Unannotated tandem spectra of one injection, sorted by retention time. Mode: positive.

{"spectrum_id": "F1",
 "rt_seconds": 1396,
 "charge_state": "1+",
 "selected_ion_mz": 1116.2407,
 "mass": [1082.1567, 1068.2676, 980.1353, 1100.1798, 994.1766, 1084.1335, 906.1298, 1010.2187, 1067.5708, 979.1963, 993.2411, 892.0779, 905.3726, 818.1813, 1082.8854, 817.3217, 1009.1535, 832.0753, 1098.8890, 1056.8785, 744.1305, 891.2333],
 "h": [100.0, 47.7, 32.8, 31.2, 25.0, 19.2, 13.3, 13.0, 10.9, 8.9, 8.0, 6.6, 5.5, 3.0, 2.9, 2.7, 2.5, 2.4, 2.3, 2.0, 1.9, 1.8]}

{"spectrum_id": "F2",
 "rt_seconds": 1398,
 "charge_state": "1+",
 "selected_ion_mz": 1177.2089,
 "mass": [1158.9102, 1088.8956, 1159.9189, 1092.7550, 1118.0687, 1119.0157, 825.6417, 1142.4276, 1091.8005, 888.4995, 684.6739, 893.7150, 1128.1996, 835.8094, 836.7896, 398.2068, 903.5975, 951.9552, 1089.6110, 1056.8315, 1119.9280, 933.0369],
 "h": [100.0, 79.3, 63.6, 47.7, 47.1, 46.5, 34.3, 33.8, 33.7, 30.8, 24.0, 23.4, 22.4, 22.1, 22.0, 21.9, 21.7, 21.3, 19.6, 18.5, 18.4, 18.0]}

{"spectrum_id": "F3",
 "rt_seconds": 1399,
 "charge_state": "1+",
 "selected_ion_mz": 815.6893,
 "mass": [184.0657, 797.7806, 185.0524, 186.0761, 796.9086],
 "h": [100.0, 28.8, 28.1, 9.3, 3.3]}

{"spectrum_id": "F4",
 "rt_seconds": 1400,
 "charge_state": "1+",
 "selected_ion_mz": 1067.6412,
 "mass": [955.5189, 899.4562, 843.3936, 787.3317, 1011.5818, 731.2638, 899.7433],
 "h": [100.0, 100.0, 89.6, 19.9, 17.3, 1.4, 1.2]}

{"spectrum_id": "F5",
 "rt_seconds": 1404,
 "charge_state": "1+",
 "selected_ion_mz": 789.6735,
 "mass": [184.0608, 770.7471, 185.0354, 771.7206, 186.0341, 732.4384],
 "h": [100.0, 17.5, 15.7, 6.3, 2.4, 1.2]}

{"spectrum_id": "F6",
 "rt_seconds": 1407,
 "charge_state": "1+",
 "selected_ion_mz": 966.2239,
 "mass": [668.9564, 149.0449, 221.0844, 594.9373, 534.9703, 460.9518, 225.0431, 239.0950, 281.0515, 400.9848, 299.0620, 147.0657, 167.0555, 475.0034, 359.0291, 341.0175, 608.9894, 285.0096, 418.9955, 355.0705, 415.0366, 207.0325],
 "h": [100.0, 83.0, 64.4, 60.7, 49.9, 31.9, 25.5, 24.2, 18.8, 18.4, 16.4, 14.7, 12.9, 11.2, 9.7, 9.6, 8.6, 8.2, 7.8, 7.4, 6.7, 5.8]}

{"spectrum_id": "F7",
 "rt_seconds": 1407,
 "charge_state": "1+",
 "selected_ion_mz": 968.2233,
 "mass": [149.0449, 670.9545, 221.0844, 596.9355, 536.9686, 225.0430, 669.9551, 239.0948, 534.9714, 668.9545, 535.9718, 595.9383, 460.9521, 147.0656, 594.9384, 281.0510, 222.0851, 299.0615, 167.0557, 400.9868, 462.9503, 461.9525],
 "h": [100.0, 91.5, 62.8, 47.9, 29.2, 28.7, 25.0, 22.9, 21.9, 18.9, 18.5, 17.8, 16.1, 15.7, 15.6, 15.2, 15.2, 14.5, 14.0, 12.8, 12.4, 9.8]}

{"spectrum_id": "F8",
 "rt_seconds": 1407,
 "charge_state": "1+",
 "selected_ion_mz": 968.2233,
 "mass": [935.1703, 951.3051, 847.2220, 950.4089, 773.1503, 846.3885, 759.1080, 907.7244, 845.4167, 772.2358, 685.1559],
 "h": [100.0, 39.1, 15.2, 7.1, 3.8, 2.8, 1.9, 1.4, 1.1, 1.1, 1.0]}

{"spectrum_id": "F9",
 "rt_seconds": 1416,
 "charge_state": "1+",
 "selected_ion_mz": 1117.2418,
 "mass": [1011.1178, 1083.1931, 1069.1871, 995.2052, 981.1085, 907.0576, 1009.5754, 1100.9731, 835.7488, 1085.1633, 905.4037, 1029.9364, 1033.7761, 1076.9907, 1059.1271, 994.3334, 980.3411, 809.7927, 817.2494, 889.6577, 993.1396, 891.9700],
 "h": [100.0, 92.5, 55.6, 42.9, 38.6, 22.6, 15.0, 12.1, 11.6, 10.7, 8.8, 8.1, 7.9, 7.5, 7.4, 7.3, 7.2, 7.1, 6.9, 6.8, 6.8, 5.5]}

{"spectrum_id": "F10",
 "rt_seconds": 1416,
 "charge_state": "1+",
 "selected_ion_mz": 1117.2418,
 "mass": [1082.3408, 1010.1852, 994.1835, 980.0369, 1068.2129, 906.1079, 892.0203, 1009.2690, 1067.5043, 993.0859, 1029.2869, 1099.6969, 835.8511, 1098.9899, 1058.7056, 996.6382, 1071.1360, 817.9366, 1076.0823, 1083.9669, 1032.7469, 891.3516],
 "h": [100.0, 86.3, 61.8, 47.4, 31.4, 27.1, 26.0, 22.3, 18.0, 15.6, 12.0, 11.1, 11.1, 8.6, 7.9, 7.5, 7.5, 7.2, 7.1, 7.0, 6.8, 6.7]}

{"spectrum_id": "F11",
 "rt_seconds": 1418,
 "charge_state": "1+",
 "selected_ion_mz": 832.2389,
 "mass": [355.0703, 221.0845, 281.0513, 299.0619, 149.0449, 285.0097, 415.0369, 341.0178, 359.0286, 225.0431, 239.0951, 400.9848, 344.9766, 266.9994, 147.0656, 326.9661, 429.0887, 167.0554, 418.9956, 207.0325, 184.0732, 295.1034],
 "h": [100.0, 48.6, 44.8, 39.8, 33.6, 26.2, 25.7, 24.2, 22.9, 20.3, 19.1, 12.6, 10.8, 8.5, 6.3, 6.1, 5.9, 5.8, 4.8, 4.2, 2.5, 1.9]}

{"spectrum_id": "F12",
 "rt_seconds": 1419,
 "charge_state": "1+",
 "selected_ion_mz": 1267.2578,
 "mass": [1217.3472, 1233.4443, 1129.2067, 1216.6073, 1232.8008, 1143.4125, 1041.0255, 861.2891, 1182.8613, 967.1418, 1180.1526, 670.0889, 1055.0391, 1098.8031, 1251.0248, 1128.1935, 1071.0662, 1040.1232, 1231.6398, 953.1492, 1085.8837, 1009.9730],
 "h": [100.0, 63.1, 37.0, 34.9, 29.1, 24.5, 17.7, 15.8, 13.4, 12.0, 11.6, 10.2, 10.1, 8.9, 8.8, 8.4, 8.0, 7.9, 7.3, 7.2, 6.3, 5.9]}

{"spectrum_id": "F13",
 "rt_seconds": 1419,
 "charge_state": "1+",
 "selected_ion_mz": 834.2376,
 "mass": [355.0703, 357.0676, 221.0845, 149.0449, 299.0619, 281.0513, 356.0706, 285.0096, 225.0430, 239.0953, 341.0182, 359.0290, 301.0591, 283.0487, 417.0348, 415.0373, 282.0513, 343.0154, 361.0258, 300.0623, 223.0807, 222.0848],
 "h": [100.0, 64.8, 64.0, 54.0, 49.6, 48.0, 46.8, 29.9, 28.4, 26.7, 22.6, 20.5, 18.2, 17.9, 17.4, 17.4, 16.7, 15.4, 15.0, 14.5, 14.0, 13.6]}

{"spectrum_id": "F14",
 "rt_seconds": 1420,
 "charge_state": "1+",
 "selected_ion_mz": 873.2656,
 "mass": [731.7831, 813.8088, 829.8083, 814.7698, 732.8264, 689.8202, 830.8317, 690.7835, 569.8289, 601.6851, 828.8823, 633.5424, 364.4019, 677.7352, 375.3073, 643.9225, 743.5735, 855.8618, 499.3524, 629.6448, 812.5944, 725.5015],
 "h": [100.0, 87.1, 67.7, 49.5, 48.3, 41.4, 32.2, 26.8, 12.2, 11.0, 10.1, 9.6, 9.1, 9.0, 8.9, 8.4, 8.4, 8.4, 8.2, 7.9, 7.8, 6.9]}

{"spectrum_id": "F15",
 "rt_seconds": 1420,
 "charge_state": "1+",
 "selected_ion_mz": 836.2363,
 "mass": [357.0675, 652.5999, 355.0698, 149.0448, 221.0841, 356.0698, 281.0508, 358.0681, 299.0614, 223.0806, 283.0486, 301.0585, 359.0631, 776.5929, 225.0430, 417.0342, 222.0845, 361.0260, 282.0510, 300.0612, 285.0093, 239.0951],
 "h": [100.0, 75.4, 63.4, 58.2, 57.7, 52.2, 37.5, 36.0, 35.4, 34.6, 34.6, 32.5, 31.8, 28.6, 28.6, 25.0, 24.9, 24.1, 23.0, 22.8, 20.6, 20.2]}

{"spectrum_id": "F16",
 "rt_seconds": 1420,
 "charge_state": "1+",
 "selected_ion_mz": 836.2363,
 "mass": [357.1061, 776.6893, 355.1103, 356.1060, 358.0850, 359.0893, 777.7153, 283.0694, 505.1406, 281.0762, 431.1058, 507.1539, 819.1772, 282.0549, 506.1128, 268.9864, 285.0453, 301.0786, 266.9932, 432.1126, 430.1373, 221.1044],
 "h": [100.0, 49.4, 49.3, 47.3, 36.1, 28.4, 20.4, 17.5, 15.3, 14.2, 12.9, 12.5, 10.5, 10.3, 9.3, 8.8, 8.1, 7.3, 6.5, 6.3, 5.9, 5.1]}

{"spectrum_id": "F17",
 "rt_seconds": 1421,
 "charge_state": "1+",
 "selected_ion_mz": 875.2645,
 "mass": [815.6255, 816.8121, 836.2773, 692.6986, 656.6656, 515.5693, 857.5063, 733.9708, 839.6035, 184.1843, 575.7228, 630.8419, 858.8033, 629.2914, 425.2970, 430.3291, 526.3846, 603.8419, 542.6788, 354.1803, 713.0374, 830.5406],
 "h": [100.0, 38.1, 33.2, 32.9, 31.1, 26.5, 26.5, 25.5, 23.6, 23.5, 19.6, 19.3, 16.5, 15.1, 13.7, 13.3, 13.3, 12.5, 12.4, 12.2, 12.0, 11.9]}

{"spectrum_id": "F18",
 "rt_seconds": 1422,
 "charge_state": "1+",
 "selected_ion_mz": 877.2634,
 "mass": [818.7904, 817.6662, 735.7581, 837.8655, 736.7695, 694.7562, 838.8809, 859.6116, 816.7806, 847.0796, 778.8160, 819.7531, 578.4976, 791.8806, 835.9678, 589.2714, 693.7497, 790.0192, 561.4892, 532.2619, 461.1215, 751.8482],
 "h": [100.0, 84.0, 75.5, 72.1, 59.5, 47.1, 28.8, 23.6, 22.0, 16.6, 16.1, 15.4, 13.0, 12.3, 11.9, 11.8, 11.5, 11.4, 10.9, 10.1, 9.9, 8.3]}

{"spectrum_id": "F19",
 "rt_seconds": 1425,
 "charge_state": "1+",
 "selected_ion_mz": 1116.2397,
 "mass": [1028.1509, 837.8415, 1097.8157, 993.3799, 1056.0698, 1009.2928, 1056.9530, 1027.1226, 1098.8671, 1081.3579, 954.2183, 979.3828, 913.9300, 812.8613, 1057.9277, 838.8423, 371.1039, 1080.6467, 894.1353, 932.0662, 1026.2313, 1031.7423],
 "h": [100.0, 76.8, 54.0, 52.1, 48.2, 38.8, 34.7, 31.5, 31.0, 29.2, 20.3, 20.0, 18.9, 17.2, 16.2, 15.7, 14.5, 14.4, 13.9, 13.9, 13.5, 12.9]}

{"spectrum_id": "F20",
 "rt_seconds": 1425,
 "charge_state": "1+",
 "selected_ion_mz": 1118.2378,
 "mass": [1059.1906, 1083.3025, 837.7458, 838.9517, 1011.1904, 834.8765, 1100.0795, 1101.1594, 836.9834, 1029.5870, 1069.2667, 995.3705, 1033.3381, 873.9311, 1057.8037, 1009.4326, 1044.8522, 812.8851, 1034.0144, 972.0025, 1030.2756, 763.7222],
 "h": [100.0, 86.8, 63.9, 53.9, 53.7, 51.7, 51.3, 50.4, 49.3, 45.9, 41.0, 38.7, 37.4, 36.7, 34.9, 34.3, 30.7, 29.6, 29.6, 29.1, 27.8, 27.0]}

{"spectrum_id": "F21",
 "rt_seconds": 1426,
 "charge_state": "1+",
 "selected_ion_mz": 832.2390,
 "mass": [355.0703, 281.0513, 221.0845, 299.0620, 149.0450, 415.0371, 285.0098, 359.0286, 341.0180, 225.0432, 239.0952, 400.9848, 344.9767, 266.9992, 147.0658, 429.0883, 167.0553, 326.9658, 418.9969, 207.0326, 489.0565, 460.9535],
 "h": [100.0, 41.8, 40.2, 39.4, 33.0, 25.1, 23.5, 23.0, 22.4, 18.4, 18.0, 12.5, 9.1, 8.8, 5.5, 5.5, 5.0, 4.8, 4.5, 3.8, 2.6, 1.9]}

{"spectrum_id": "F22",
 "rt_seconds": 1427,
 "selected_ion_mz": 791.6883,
 "mass": [184.0597, 185.0358, 666.7536, 772.8041, 667.7397, 773.8187, 186.0627],
 "h": [100.0, 15.3, 11.3, 9.2, 6.8, 2.9, 1.8]}

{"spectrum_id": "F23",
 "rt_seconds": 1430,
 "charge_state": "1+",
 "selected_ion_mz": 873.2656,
 "mass": [813.7732, 814.8521, 812.8710, 855.2356, 690.6878, 689.7896, 855.9409, 856.6141, 687.6593, 731.7905, 829.7527, 631.8148, 471.0087, 837.7590, 589.4804, 526.4285, 688.7291, 671.4082, 785.7654, 637.1249, 575.4583, 615.4287],
 "h": [100.0, 62.6, 48.7, 43.4, 43.3, 39.6, 26.0, 22.9, 21.3, 15.6, 15.5, 14.4, 14.0, 11.9, 11.2, 11.0, 10.9, 10.8, 10.6, 10.1, 10.1, 9.0]}

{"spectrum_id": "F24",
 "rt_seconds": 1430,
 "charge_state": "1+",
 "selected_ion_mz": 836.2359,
 "mass": [652.6007, 776.5937, 653.6041, 146.9817, 357.0677, 777.5975, 149.0451, 355.0711, 221.0840, 358.0690, 356.0707, 283.0485, 281.0522, 184.0733, 299.0619, 223.0808, 301.0605, 361.0237, 282.0515, 417.0378, 359.0620, 222.0845],
 "h": [100.0, 28.6, 22.6, 11.2, 9.8, 6.8, 5.7, 4.8, 4.2, 3.4, 3.4, 3.2, 2.9, 2.6, 2.5, 2.3, 2.3, 2.2, 2.2, 2.1, 2.0, 2.0]}

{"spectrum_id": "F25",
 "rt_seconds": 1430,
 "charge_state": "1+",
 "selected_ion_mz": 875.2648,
 "mass": [815.6298, 816.6890, 856.9787, 835.8622, 575.5375, 857.8950, 597.7939, 837.7944, 692.6902, 555.5822, 703.1268, 789.7180, 780.9255, 401.2221, 547.4576, 730.6078, 281.1694, 771.9609, 845.2767, 514.3770, 691.6089, 727.5176],
 "h": [100.0, 90.0, 12.7, 12.0, 11.7, 9.2, 7.5, 6.4, 6.3, 5.9, 5.5, 4.6, 4.5, 4.5, 4.1, 4.1, 3.7, 3.7, 3.2, 3.1, 2.9, 2.9]}

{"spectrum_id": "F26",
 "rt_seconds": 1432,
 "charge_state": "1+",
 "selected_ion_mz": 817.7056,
 "mass": [184.0540, 185.0368, 799.7929, 186.0247, 757.6367, 798.7668, 800.7724, 693.5441, 728.9918, 595.0330],
 "h": [100.0, 28.1, 14.1, 10.0, 4.0, 3.4, 1.5, 1.3, 1.2, 1.1]}

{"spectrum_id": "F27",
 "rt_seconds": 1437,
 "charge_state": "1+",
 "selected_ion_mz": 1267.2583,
 "mass": [1217.1674, 1129.1346, 1233.3545, 1207.9922, 1041.1964, 1210.0345, 1232.1357, 1237.9131, 1253.6340, 967.0562, 1161.2314, 1054.1265, 1249.9694, 1143.2794, 932.3817, 1251.2201, 958.7759, 959.4595, 1180.0236, 849.8118, 820.8770, 382.3807],
 "h": [100.0, 83.3, 68.8, 64.3, 51.8, 49.0, 47.6, 44.2, 42.2, 42.0, 38.5, 36.5, 31.8, 30.4, 28.3, 26.6, 26.1, 25.3, 23.0, 22.8, 22.2, 22.1]}

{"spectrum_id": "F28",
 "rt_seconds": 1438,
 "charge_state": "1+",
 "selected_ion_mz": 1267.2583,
 "mass": [1216.2416, 1128.2000, 1232.3853, 1178.8940, 925.3961, 1224.1353, 744.1921, 1249.4391, 1127.2454, 1250.3951, 1204.2494, 1142.4453, 728.9587, 865.9949, 1070.5442, 1230.4633, 852.0502, 816.3595, 1159.2183, 649.2635, 603.5375, 966.3936],
 "h": [100.0, 55.9, 51.6, 37.3, 25.6, 24.5, 17.7, 17.3, 17.1, 16.4, 16.0, 15.7, 14.8, 14.3, 14.0, 13.9, 13.7, 13.5, 13.3, 12.8, 12.6, 11.8]}

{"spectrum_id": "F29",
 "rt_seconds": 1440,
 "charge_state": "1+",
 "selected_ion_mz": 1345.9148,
 "mass": [547.6131, 733.9125, 798.5839, 1091.8922, 824.0966, 822.6890, 1283.1276, 797.5994, 811.5360, 1126.9968, 1260.3219, 799.5693, 839.0631, 984.8638, 551.3456, 1285.8158, 1170.9800, 1166.9692, 507.6176, 431.1470, 579.3239, 824.8945],
 "h": [100.0, 43.4, 42.1, 35.6, 35.2, 34.1, 30.4, 29.9, 29.7, 25.2, 23.1, 22.5, 22.4, 21.8, 21.6, 19.4, 18.7, 18.5, 18.3, 18.0, 17.4, 17.1]}

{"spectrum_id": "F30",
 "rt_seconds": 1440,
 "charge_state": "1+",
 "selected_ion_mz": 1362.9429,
 "mass": [1278.0068, 824.7351, 1345.2025, 872.3538, 418.2208, 821.5884, 570.3780, 1072.9038, 1304.9171, 1302.5294, 1319.0437, 1247.0642, 558.5304, 1165.9125, 1346.1122, 1274.7131, 547.4717, 1342.0492, 1259.6968, 1161.1294, 1332.6364, 1320.7576],
 "h": [100.0, 90.2, 73.4, 61.2, 51.5, 49.6, 48.4, 47.1, 43.8, 43.5, 43.2, 43.1, 43.0, 41.8, 41.5, 41.0, 40.8, 35.2, 34.4, 34.1, 34.0, 32.4]}

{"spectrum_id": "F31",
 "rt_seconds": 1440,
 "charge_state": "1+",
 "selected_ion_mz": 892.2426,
 "mass": [355.0706, 341.0182, 359.0289, 221.0846, 281.0515, 149.0451, 299.0621, 225.0434, 429.0890, 285.0100, 239.0953, 415.0373, 400.9853, 266.9994, 344.9768, 167.0556, 147.0659, 207.0326, 418.9958, 184.0736, 475.0045, 326.9667],
 "h": [100.0, 76.8, 73.7, 62.5, 48.1, 45.6, 43.5, 41.2, 32.2, 31.4, 24.1, 19.9, 18.1, 10.7, 8.8, 8.2, 7.8, 7.1, 6.5, 6.5, 5.2, 5.0]}

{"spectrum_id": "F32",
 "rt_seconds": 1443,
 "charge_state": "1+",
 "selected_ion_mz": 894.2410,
 "mass": [184.0734, 221.0844, 355.0705, 341.0178, 359.0285, 149.0449, 357.0680, 225.0432, 281.0509, 299.0616, 356.0709, 343.0165, 360.0284, 361.0258, 285.0098, 342.0181, 239.0947, 429.0862, 400.9822, 431.0883, 300.0629, 283.0488],
 "h": [100.0, 23.8, 23.4, 19.5, 19.0, 18.6, 14.4, 13.9, 12.9, 12.7, 9.6, 9.4, 9.3, 9.3, 9.0, 9.0, 8.5, 5.6, 4.1, 4.1, 4.0, 4.0]}

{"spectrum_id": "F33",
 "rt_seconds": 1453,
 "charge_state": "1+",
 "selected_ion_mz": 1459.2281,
 "mass": [869.5869, 1205.8816, 1411.2113, 842.5229, 868.5531, 1323.3308, 867.5997, 1336.8464, 894.6104, 895.6610, 1425.5023, 860.7169, 913.6954, 843.6677, 893.7928, 887.7047, 1372.3997, 1442.0327, 1337.6383, 1101.3596, 1413.3848, 672.5549],
 "h": [100.0, 71.5, 70.3, 66.9, 50.2, 47.8, 45.6, 35.3, 26.8, 26.7, 25.5, 25.3, 22.5, 20.8, 20.6, 19.0, 18.6, 17.4, 17.1, 15.1, 15.0, 14.7]}

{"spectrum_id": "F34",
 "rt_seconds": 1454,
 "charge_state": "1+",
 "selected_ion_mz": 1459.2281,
 "mass": [1336.1681, 1248.2131, 1322.1759, 1424.1877, 1352.0923, 1335.2529, 1410.0935, 1234.1340, 1160.0482, 1247.2319, 867.6770, 1426.1688, 868.6176, 894.5500, 1262.2806, 841.4751, 1351.0343, 1321.2770, 893.4569, 1204.8209, 1441.6639, 885.3114],
 "h": [100.0, 42.2, 30.6, 29.4, 25.9, 23.9, 22.6, 16.4, 13.2, 10.2, 10.1, 9.8, 9.2, 8.4, 7.9, 7.2, 7.1, 6.9, 6.8, 6.7, 6.1, 6.0]}

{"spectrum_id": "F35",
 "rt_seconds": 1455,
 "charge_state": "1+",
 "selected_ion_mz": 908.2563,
 "mass": [221.0843, 355.0702, 149.0449, 341.0175, 359.0287, 225.0431, 281.0511, 357.0678, 299.0619, 356.0708, 343.0156, 361.0263, 239.0951, 285.0097, 360.0291, 342.0182, 429.0882, 431.0870, 222.0849, 300.0623, 282.0513, 283.0484],
 "h": [100.0, 97.8, 89.1, 82.8, 80.7, 69.7, 61.4, 59.9, 58.6, 52.7, 41.0, 39.0, 38.9, 38.7, 38.5, 34.1, 28.1, 27.2, 22.2, 21.2, 21.2, 20.2]}

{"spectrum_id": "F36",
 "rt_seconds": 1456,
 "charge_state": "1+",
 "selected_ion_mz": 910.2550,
 "mass": [357.0676, 221.0843, 149.0448, 355.0697, 343.0156, 356.0702, 361.0262, 359.0298, 225.0430, 281.0504, 341.0174, 223.0801, 342.0179, 299.0613, 360.0291, 222.0845, 358.0671, 301.0588, 285.0095, 283.0484, 282.0516, 239.0948],
 "h": [100.0, 99.8, 85.3, 74.7, 72.3, 70.3, 67.7, 62.7, 62.2, 52.0, 50.3, 41.8, 41.7, 39.6, 39.2, 37.6, 36.9, 36.8, 34.2, 33.9, 31.0, 30.8]}

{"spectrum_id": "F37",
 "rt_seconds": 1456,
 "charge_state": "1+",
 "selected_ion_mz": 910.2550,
 "mass": [431.1022, 430.1466, 357.0973, 432.0983, 429.1318, 355.1122, 433.0867, 356.1007, 343.0091, 358.1706, 341.0550, 359.0856, 342.0585, 893.2926, 343.9893, 505.1977, 283.0643, 281.0276, 269.0028, 282.1293, 361.1110, 345.0210],
 "h": [100.0, 54.4, 51.3, 49.7, 46.4, 33.9, 31.7, 27.7, 19.3, 17.8, 14.7, 14.3, 13.1, 10.1, 8.4, 7.9, 7.5, 7.4, 6.0, 5.7, 5.4, 4.9]}

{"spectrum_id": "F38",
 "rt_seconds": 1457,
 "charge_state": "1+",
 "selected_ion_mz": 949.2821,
 "mass": [863.8666, 864.8808, 889.0575, 603.9183, 932.6532, 932.0226, 886.2539, 429.1579, 835.6343, 937.9161, 892.0648, 593.4564, 814.1332, 852.6152, 905.2867, 364.7498, 470.4054, 906.8415, 909.6293, 491.2061, 731.7773, 921.8358],
 "h": [100.0, 24.8, 23.4, 21.2, 14.6, 13.7, 13.4, 10.9, 9.0, 8.4, 8.3, 8.0, 7.2, 6.6, 5.6, 5.4, 5.4, 5.3, 5.2, 4.5, 3.6, 3.6]}

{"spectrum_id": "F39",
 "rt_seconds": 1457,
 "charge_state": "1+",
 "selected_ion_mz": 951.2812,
 "mass": [866.9030, 865.8282, 892.9363, 863.7064, 912.0485, 671.7468, 935.1403, 659.2319, 893.8465, 665.0302, 589.7949, 901.7529, 933.2482, 712.5009, 843.9102, 935.7694, 827.9308, 625.4988, 421.4130, 918.9679, 535.1186, 850.7485],
 "h": [100.0, 61.2, 53.2, 33.8, 31.7, 28.9, 28.7, 22.3, 22.2, 21.3, 20.0, 18.8, 18.2, 16.6, 14.8, 14.4, 14.2, 14.0, 14.0, 13.8, 11.4, 11.4]}

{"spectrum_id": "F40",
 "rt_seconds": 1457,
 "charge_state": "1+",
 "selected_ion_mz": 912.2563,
 "mass": [431.1208, 432.1328, 433.1204, 357.1127, 430.1365, 358.1104, 359.0828, 434.1188, 356.1498, 429.1305, 355.1343, 343.0276, 344.0469, 345.0176, 435.1694, 894.1725, 342.0715, 895.2178, 341.0711, 360.1099, 283.0385, 506.1815],
 "h": [100.0, 88.7, 78.2, 53.3, 39.4, 37.5, 30.3, 30.2, 26.3, 26.3, 26.0, 24.3, 14.6, 14.4, 13.1, 12.4, 10.9, 10.8, 10.5, 10.5, 10.5, 8.4]}

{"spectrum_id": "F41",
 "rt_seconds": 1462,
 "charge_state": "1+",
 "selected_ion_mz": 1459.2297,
 "mass": [1411.2584, 1235.1321, 1337.0123, 1071.1715, 985.0238, 1425.4261, 1189.4526, 1249.1609, 1441.7361, 535.0875, 1353.1464, 1443.2598, 1146.1367, 912.6985, 997.9395, 842.6110, 1027.5560, 837.8418, 1323.3422, 1282.2085, 1352.3060, 885.2642],
 "h": [100.0, 47.9, 39.3, 38.9, 31.3, 30.8, 30.2, 29.6, 26.4, 26.4, 24.6, 24.5, 24.2, 23.8, 23.1, 21.8, 20.3, 18.9, 15.7, 14.7, 14.7, 13.1]}

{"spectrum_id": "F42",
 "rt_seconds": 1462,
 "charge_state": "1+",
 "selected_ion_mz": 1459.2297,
 "mass": [1336.3700, 1322.2214, 1410.2490, 1335.6322, 1248.2073, 1234.1884, 1352.3494, 1160.1826, 1262.4637, 1424.3075, 1321.5703, 1247.1443, 1233.2498, 1409.0719, 1426.3000, 1146.0854, 1261.8330, 1351.7424, 1320.7480, 1442.3989, 1159.1698, 1174.3153],
 "h": [100.0, 51.3, 45.7, 43.0, 33.3, 30.8, 15.1, 14.5, 10.4, 10.1, 9.3, 8.7, 8.2, 7.7, 7.5, 7.1, 5.6, 5.2, 5.1, 4.8, 4.8, 4.4]}

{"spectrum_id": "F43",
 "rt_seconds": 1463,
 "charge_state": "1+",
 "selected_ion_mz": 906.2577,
 "mass": [355.0700, 359.0286, 341.0176, 221.0844, 149.0449, 281.0512, 225.0430, 299.0618, 429.0884, 285.0097, 239.0950, 415.0370, 400.9847, 266.9993, 147.0655, 344.9770, 207.0326, 167.0555, 418.9948, 475.0034, 295.1029, 326.9657],
 "h": [100.0, 76.2, 72.4, 68.8, 49.2, 48.9, 43.2, 41.7, 34.2, 33.7, 27.7, 22.4, 18.7, 10.4, 8.9, 8.6, 7.8, 7.7, 7.0, 6.1, 5.6, 4.4]}

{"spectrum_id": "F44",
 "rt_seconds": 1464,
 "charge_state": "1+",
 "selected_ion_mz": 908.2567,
 "mass": [355.0699, 221.0842, 149.0448, 341.0174, 225.0427, 359.0285, 357.0681, 281.0513, 299.0620, 343.0157, 356.0702, 342.0174, 239.0949, 285.0089, 361.0249, 360.0294, 222.0854, 282.0515, 431.0873, 429.0873, 223.0819, 226.0435],
 "h": [100.0, 79.4, 69.3, 65.9, 62.5, 60.8, 58.1, 52.0, 50.6, 38.6, 37.0, 29.7, 29.6, 29.3, 28.3, 26.3, 20.6, 19.1, 18.5, 18.5, 15.3, 14.6]}

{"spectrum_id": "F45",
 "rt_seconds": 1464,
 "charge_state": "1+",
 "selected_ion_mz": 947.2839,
 "mass": [928.8177, 837.6942, 887.8793, 815.8128, 929.8969, 911.8677, 864.8548, 890.0552, 930.7302, 635.4993, 888.7817, 657.6364, 846.0478, 873.6698, 309.2118, 673.4631, 838.9203, 872.7913, 670.6186, 650.3430, 843.6276, 787.7499],
 "h": [100.0, 77.4, 70.1, 56.5, 47.4, 43.5, 37.9, 36.0, 34.6, 29.1, 27.5, 25.5, 24.9, 24.2, 22.0, 21.4, 19.9, 19.4, 18.3, 18.3, 17.4, 17.1]}

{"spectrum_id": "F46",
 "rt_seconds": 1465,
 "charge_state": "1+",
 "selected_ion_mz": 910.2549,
 "mass": [431.1036, 430.0907, 432.1297, 433.0498, 357.1026, 429.0828, 356.1156, 355.0933, 343.0194, 358.1041, 892.9973, 341.0871, 505.2964, 359.0939, 342.1016, 283.0576, 282.1134, 345.0872, 344.1442, 873.7553, 268.0815, 360.9621],
 "h": [100.0, 52.7, 45.7, 44.9, 37.8, 34.1, 30.7, 26.8, 21.3, 18.4, 16.7, 11.6, 10.7, 10.4, 9.4, 8.3, 6.3, 4.9, 4.9, 4.2, 4.1, 4.0]}

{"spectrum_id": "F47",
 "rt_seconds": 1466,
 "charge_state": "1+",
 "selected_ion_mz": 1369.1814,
 "mass": [1337.0703, 1249.1589, 849.6189, 795.4539, 1353.0082, 823.6223, 1161.0931, 575.6041, 1248.3291, 521.4592, 821.5483, 549.4868, 1337.8331, 1175.0662, 1087.1191, 1247.1385, 793.5723, 547.6081, 796.1390],
 "h": [100.0, 28.7, 17.0, 15.7, 7.6, 6.0, 5.7, 5.3, 5.3, 4.6, 4.1, 2.9, 2.4, 2.4, 1.4, 1.3, 1.3, 1.3, 1.0]}

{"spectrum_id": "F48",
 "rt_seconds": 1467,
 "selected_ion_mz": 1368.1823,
 "mass": [1335.2302, 1247.1304, 1159.1583, 1351.1907, 1173.2102, 1334.0938, 1336.2723, 1261.3440, 821.6816, 1025.2620, 1113.4167, 1071.0930, 1039.3505],
 "h": [100.0, 44.8, 11.3, 8.7, 7.4, 6.3, 2.4, 2.0, 1.6, 1.4, 1.4, 1.2, 1.1]}

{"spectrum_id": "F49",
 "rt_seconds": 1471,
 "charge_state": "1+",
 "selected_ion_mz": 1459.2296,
 "mass": [1323.0684, 1235.1257, 1337.3251, 1411.2252, 1424.9419, 1249.2511, 1322.1740, 1427.1030, 1205.7478, 869.5537, 867.5215, 1161.1494, 1410.5029, 1336.6156, 1263.0146, 863.9149, 865.2086, 1160.1167, 841.5438, 1352.4420, 1040.2013, 1146.9819],
 "h": [100.0, 99.2, 95.6, 81.5, 67.4, 64.2, 42.1, 41.3, 35.4, 31.9, 28.2, 27.0, 23.0, 21.3, 17.8, 17.5, 17.0, 16.8, 15.5, 15.0, 13.2, 12.5]}

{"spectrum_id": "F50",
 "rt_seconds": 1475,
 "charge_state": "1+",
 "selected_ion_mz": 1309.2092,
 "mass": [1277.0902, 1189.1678, 1101.1056, 1293.2562, 1188.3165, 1115.2303, 1292.5519, 1100.2928, 1027.0760, 1187.2069, 1114.1698, 1278.0233, 1099.1388, 1013.1158],
 "h": [100.0, 34.4, 10.4, 8.1, 8.0, 7.0, 3.8, 2.6, 2.6, 1.5, 1.3, 1.2, 1.1, 1.1]}

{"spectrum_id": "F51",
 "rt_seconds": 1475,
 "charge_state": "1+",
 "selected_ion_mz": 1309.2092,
 "mass": [1276.3577, 1188.2437, 1275.6779, 1100.1884, 1292.3622, 1187.4052, 1114.2074, 1026.2543, 1291.5931, 1099.1797, 1113.3431, 1202.2904, 1274.6149, 1012.0748, 966.0364, 1186.6049, 1293.3073],
 "h": [100.0, 45.5, 27.8, 17.4, 12.3, 8.5, 7.9, 5.2, 4.3, 3.9, 2.3, 2.0, 1.5, 1.4, 1.3, 1.1, 1.1]}

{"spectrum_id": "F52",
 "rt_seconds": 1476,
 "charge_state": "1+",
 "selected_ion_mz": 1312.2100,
 "mass": [1279.1940, 1191.2317, 1295.2491, 1103.1814, 1190.2518, 1117.2051, 1029.1863, 1277.7307, 1102.3450, 1116.3870, 1101.2152, 1189.1692, 1028.2629, 1280.1122, 1115.3213],
 "h": [100.0, 34.8, 14.0, 12.0, 8.9, 7.2, 4.2, 3.9, 3.2, 2.4, 2.3, 2.2, 1.6, 1.6, 1.2]}

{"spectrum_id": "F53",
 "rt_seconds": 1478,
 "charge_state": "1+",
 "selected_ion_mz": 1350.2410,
 "mass": [1332.0942, 1314.2583, 1187.1292, 1300.7993, 839.8531, 1243.9805, 832.1959, 1005.5626, 1117.9609, 575.6205, 1061.8658, 710.3671, 1099.0083, 1052.1455, 984.7744, 1312.3073, 1296.0342, 1238.3735, 665.3787, 752.7256],
 "h": [100.0, 89.1, 81.2, 66.4, 57.1, 47.6, 46.1, 38.7, 38.3, 35.7, 29.9, 29.5, 28.8, 23.4, 21.9, 16.8, 15.9, 14.0, 9.7, 8.1]}

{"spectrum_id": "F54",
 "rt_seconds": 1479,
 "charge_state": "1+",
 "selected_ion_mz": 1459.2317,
 "mass": [869.4965, 867.6409, 895.5383, 887.6016, 1205.7700, 1179.6343, 1336.5762, 1323.2325, 885.4957, 1249.2240, 1425.3785, 841.6146, 1177.7999, 867.0350, 682.9803, 577.6765, 1337.4381, 1411.2697, 575.8672, 913.5935, 574.6016, 576.6719],
 "h": [100.0, 89.3, 45.7, 41.6, 38.9, 34.3, 27.8, 27.1, 24.7, 24.0, 23.0, 22.3, 15.2, 14.9, 14.8, 14.7, 14.3, 13.5, 13.0, 10.0, 9.3, 8.6]}

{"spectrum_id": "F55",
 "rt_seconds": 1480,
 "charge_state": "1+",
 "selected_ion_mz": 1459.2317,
 "mass": [1336.0948, 1248.2866, 1322.3070, 1352.0337, 1410.4443, 1424.4624, 1234.3234, 1423.8138, 1247.1416, 1409.7141, 1334.5496, 885.6743, 575.5839, 1442.3000, 869.5121, 574.5728, 867.6942, 1160.2085, 1321.4149, 1146.1531, 1262.4248, 1174.1656],
 "h": [100.0, 42.3, 27.3, 23.6, 21.8, 21.5, 14.9, 14.1, 10.8, 8.6, 7.6, 7.5, 7.3, 6.7, 6.6, 6.4, 6.2, 5.8, 5.6, 5.6, 5.3, 5.2]}

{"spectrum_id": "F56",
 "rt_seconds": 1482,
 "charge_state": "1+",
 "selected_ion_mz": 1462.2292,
 "mass": [1207.6659, 870.6267, 887.5320, 1325.2266, 1339.2375, 923.7506, 1251.0453, 842.4641, 897.5696, 1237.0426, 869.5928, 1162.8395, 886.6670, 868.5854, 871.5021, 889.6304, 876.5248, 1425.9515, 1180.8318, 1426.8853, 1322.4622, 862.0042],
 "h": [100.0, 70.1, 66.7, 53.6, 39.3, 36.5, 36.2, 36.0, 35.3, 33.7, 30.9, 29.9, 28.6, 28.5, 28.3, 26.6, 26.2, 25.0, 24.0, 23.1, 23.0, 22.2]}

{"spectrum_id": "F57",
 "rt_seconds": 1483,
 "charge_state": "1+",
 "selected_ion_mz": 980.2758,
 "mass": [281.0512, 355.0703, 221.0845, 359.0289, 149.0449, 299.0619, 341.0179, 225.0431, 415.0368, 239.0950, 285.0098, 429.0892, 400.9848, 344.9764, 266.9995, 167.0551, 147.0654, 207.0323, 326.9662, 418.9969, 475.0044, 295.1015],
 "h": [100.0, 96.2, 94.6, 93.5, 90.5, 88.9, 81.8, 66.2, 53.4, 34.2, 31.7, 26.5, 19.8, 19.7, 13.3, 13.0, 12.7, 10.9, 10.2, 7.2, 6.6, 5.3]}

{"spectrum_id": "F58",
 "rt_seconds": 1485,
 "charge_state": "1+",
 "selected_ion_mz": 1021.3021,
 "mass": [663.7327, 1002.8930, 960.8347, 962.6619, 1003.7228, 961.7106, 944.9764, 839.6710, 936.5472, 469.4053, 765.1298, 906.0573, 946.6235, 983.6719, 586.7676, 986.1366, 635.5024, 945.9052, 846.5446, 719.7109, 419.2616, 575.1841],
 "h": [100.0, 66.2, 34.8, 30.1, 29.8, 29.1, 24.4, 23.9, 19.0, 17.5, 17.1, 14.7, 14.1, 14.1, 13.5, 12.7, 12.7, 12.4, 11.6, 11.3, 11.2, 11.0]}

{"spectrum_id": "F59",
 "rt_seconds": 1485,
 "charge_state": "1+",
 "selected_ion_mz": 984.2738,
 "mass": [149.0450, 221.0845, 281.0515, 225.0434, 299.0623, 357.0681, 361.0264, 343.0158, 301.0593, 283.0489, 341.0179, 355.0706, 359.0299, 300.0624, 356.0717, 282.0519, 360.0295, 417.0355, 223.0810, 342.0188, 239.0953, 222.0852],
 "h": [100.0, 69.8, 66.8, 62.8, 60.4, 54.2, 49.5, 48.9, 47.7, 46.4, 46.3, 45.8, 45.3, 39.2, 37.3, 35.8, 35.3, 31.6, 31.4, 31.1, 30.6, 29.5]}

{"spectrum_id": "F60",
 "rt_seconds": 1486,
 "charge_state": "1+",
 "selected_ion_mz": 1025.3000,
 "mass": [989.8053, 895.4811, 431.3580, 996.9274, 823.7942, 964.8048, 491.1770, 965.6180, 977.6441, 1003.7035, 987.9703, 503.4100, 889.6209, 649.4122, 997.7305, 909.4879, 883.6231, 1007.1670, 980.1873, 984.0031, 758.7977],
 "h": [100.0, 95.1, 77.3, 60.6, 58.5, 57.7, 45.8, 42.0, 41.6, 40.4, 40.3, 36.0, 34.3, 33.7, 29.6, 29.2, 27.0, 16.8, 16.0, 14.8, 13.6]}

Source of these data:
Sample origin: Homo sapiens
Mass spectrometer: LTQ Orbitrap Velos
Method: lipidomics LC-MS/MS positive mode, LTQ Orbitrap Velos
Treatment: mock infection (no virus)
Extract: chloroform/methanol lipid phase (MPLEx)
Time: 48 h
Material: hepatocarcinoma cell line cells
Data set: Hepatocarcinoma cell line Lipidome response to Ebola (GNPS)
